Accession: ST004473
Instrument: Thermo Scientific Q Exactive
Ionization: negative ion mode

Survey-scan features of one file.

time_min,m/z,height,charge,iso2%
9.63,389.129,8.8e4,-,-
9.63,342.016,6.8e4,-,-
9.63,448.196,6.6e4,-,-
9.63,192.088,5.5e4,-,-
9.63,370.080,4.9e4,-,-
9.65,131.138,3.2e5,-,-
9.65,228.064,1.8e5,-,-
9.65,143.071,1.7e5,-,-
9.65,317.140,1.3e5,-,-
9.65,113.055,1.3e5,-,-
9.65,323.157,1.2e5,-,-
9.65,128.072,1.1e5,-,-
9.65,299.138,1.1e5,-,-
9.65,136.863,1.0e5,-,-
9.65,269.249,9.4e4,-,-
9.65,115.921,8.6e4,-,-
9.65,343.173,8.0e4,-,-
9.65,365.167,7.7e4,-,-
9.65,144.111,7.4e4,-,-
9.65,248.057,7.0e4,-,-
9.65,267.233,6.8e4,-,-
9.65,122.968,5.3e4,-,-
9.65,399.143,5.0e4,-,-
9.65,136.040,4.9e4,-,-
9.65,248.024,4.8e4,-,-
9.65,180.041,4.6e4,-,-
9.67,188.046,2.4e5,-,-
9.67,246.066,1.6e5,-,-
9.67,138.988,1.3e5,-,-
9.67,294.094,1.2e5,-,-
9.67,127.897,1.1e5,-,-
9.67,319.097,6.6e4,-,-
9.67,307.047,6.0e4,-,-
9.67,227.079,5.9e4,-,-
9.67,250.112,5.8e4,-,-
9.67,328.069,5.1e4,-,-
9.67,236.105,4.9e4,-,-
9.67,429.121,4.8e4,-,-
9.67,198.075,4.7e4,-,-
9.70,297.244,8.6e4,-,-
9.70,183.103,8.5e4,-,-
9.70,147.946,6.4e4,-,-
9.70,171.083,6.2e4,-,-
9.70,126.056,5.1e4,-,-
9.70,421.227,4.8e4,-,-
9.70,334.086,4.7e4,-,-
9.70,213.150,4.1e4,-,-
9.70,95.976,4.0e4,-,-
9.70,178.934,4.0e4,-,-
9.70,89.926,3.9e4,-,-
9.70,263.013,3.6e4,-,-
9.72,160.935,4.8e4,-,-
9.72,127.997,4.7e4,-,-
9.72,274.097,3.8e4,-,-
9.77,106.041,2.7e5,-,-
9.77,133.050,1.4e5,-,-
9.77,175.984,9.8e4,-,-
9.77,158.939,8.5e4,-,-
9.77,197.020,4.9e4,-,-
9.77,74.962,4.3e4,-,-
9.77,167.071,3.6e4,-,-
9.79,131.042,2.0e5,-,-
9.79,248.973,8.3e4,-,-
9.79,159.066,6.2e4,-,-
9.79,328.985,5.3e4,-,-
9.79,141.092,4.9e4,-,-
9.79,116.044,3.8e4,-,-
9.79,121.944,3.6e4,-,-
9.81,137.024,8.5e4,-,-
9.81,136.863,8.2e4,-,-
9.81,286.974,6.6e4,-,-
9.81,105.979,4.4e4,-,-
9.84,134.047,4.0e5,1,-
9.84,220.945,4.3e4,-,-
9.86,141.070,1.7e5,-,-
9.86,114.020,6.9e4,-,-
9.86,89.051,4.9e4,-,-
9.86,222.915,3.9e4,-,-
9.88,301.121,1.0e5,-,-
9.88,103.004,5.0e4,-,-
9.91,206.002,1.4e5,-,-
9.91,270.040,7.1e4,-,-
9.91,306.033,6.7e4,-,-
9.91,290.056,6.2e4,-,-
9.91,219.007,4.1e4,-,-
9.91,312.050,3.8e4,-,-
9.93,319.077,2.0e5,-,-
9.93,140.964,1.8e5,-,-
9.93,100.040,1.1e5,-,-
9.93,149.041,6.6e4,-,-
9.93,326.002,5.6e4,-,-
9.93,88.998,4.6e4,-,-
9.93,359.973,4.6e4,-,-
9.93,336.012,4.3e4,-,-
9.93,149.024,3.8e4,-,-
9.96,233.021,2.9e5,-,-
9.96,188.036,1.6e5,-,-
9.96,324.006,1.0e5,-,-
9.96,294.001,9.5e4,-,-
9.96,232.026,8.8e4,-,-
9.96,244.032,4.8e4,-,-
9.96,208.000,4.3e4,-,-
9.98,105.989,4.0e5,-,-
9.98,149.043,1.5e5,-,-
9.98,222.012,6.4e4,-,-
9.98,130.105,6.1e4,-,-
9.98,264.022,5.4e4,-,-
9.98,128.045,4.2e4,-,-
10.00,235.974,7.3e4,-,-
10.00,126.020,5.6e4,-,-
10.00,175.996,3.6e4,-,-
10.03,148.102,1.8e5,-,-
10.03,141.071,1.5e5,-,-
10.03,220.996,6.9e4,-,-
10.03,151.043,4.0e4,-,-
10.05,115.004,1.3e5,-,-
10.05,150.048,6.8e4,-,-
10.05,294.904,5.1e4,-,-
10.07,130.040,3.8e5,-,-
10.07,223.020,1.7e5,-,-
10.10,234.976,2.8e5,-,-
10.10,202.026,1.7e5,-,-
10.10,143.991,1.2e5,-,-
10.10,236.971,1.1e5,-,-
10.10,256.996,6.7e4,-,-
10.10,179.035,4.4e4,-,-
10.12,140.964,1.4e5,-,-
10.12,123.989,1.2e5,-,-
10.12,94.005,9.1e4,-,-
10.12,299.006,6.8e4,-,-
10.12,283.029,4.3e4,-,-
10.12,280.957,4.0e4,-,-
10.12,322.968,3.9e4,-,-
10.15,240.964,4.9e4,-,-
10.17,147.987,1.7e5,-,-
10.17,206.950,3.7e4,-,-
10.17,122.994,3.7e4,-,-
10.17,228.958,3.6e4,-,-
10.19,130.041,4.2e5,-,-
10.19,174.105,3.6e5,-,-
10.19,132.982,2.9e5,-,-
10.19,254.171,2.0e5,-,-
10.19,297.157,1.7e5,-,-
10.19,188.939,1.4e5,-,-
10.19,144.030,1.2e5,-,-
10.19,199.098,1.1e5,-,-
10.19,130.134,1.0e5,-,-
10.19,132.030,9.7e4,-,-
10.19,129.020,9.7e4,-,-
10.19,380.164,9.2e4,-,-
10.19,156.121,6.0e4,-,-
10.19,159.015,6.0e4,-,-
10.19,327.916,5.2e4,-,-
10.19,146.046,4.2e4,-,-
10.19,320.143,3.7e4,-,-
10.22,221.951,3.3e5,-,-
10.22,90.971,3.1e5,-,-
10.22,134.061,1.1e5,-,-
10.22,201.113,1.1e5,-,-
10.22,144.976,9.9e4,-,-
10.22,261.944,9.6e4,-,-
10.22,361.157,6.7e4,-,-
10.24,108.022,1.4e5,-,-
10.24,237.092,1.3e5,-,-
10.24,94.030,8.1e4,-,-
10.24,108.029,8.0e4,-,-
10.24,141.092,6.0e4,-,-
10.24,218.044,5.9e4,-,-
10.24,96.960,5.8e4,-,-
10.24,281.039,5.0e4,-,-
10.24,152.072,4.9e4,-,-
10.24,182.010,4.6e4,-,-
10.24,213.077,4.1e4,-,-
10.24,112.937,3.7e4,-,-
10.24,278.065,3.7e4,-,-
10.27,171.066,2.2e5,-,-
10.27,117.929,2.1e5,-,-
10.27,221.067,1.6e5,-,-
10.27,127.077,1.3e5,-,-
10.27,105.019,1.1e5,-,-
10.27,224.057,9.7e4,-,-
10.27,343.072,8.2e4,-,-
10.27,182.057,7.6e4,-,-
10.27,171.041,7.4e4,-,-
10.27,272.883,6.2e4,-,-
10.27,259.057,6.1e4,-,-
10.27,109.030,5.1e4,-,-
10.27,217.106,5.0e4,-,-
10.27,192.911,4.7e4,-,-
10.27,86.025,4.6e4,-,-
10.27,192.061,4.6e4,-,-
10.27,139.043,4.4e4,-,-
10.27,110.025,4.2e4,-,-
10.27,215.093,4.1e4,-,-
10.27,315.114,4.0e4,-,-
10.27,173.057,4.0e4,-,-
10.29,348.140,2.9e5,-,-
10.29,99.926,1.7e5,-,-
10.29,195.906,1.3e5,-,-
10.29,160.089,1.0e5,-,-
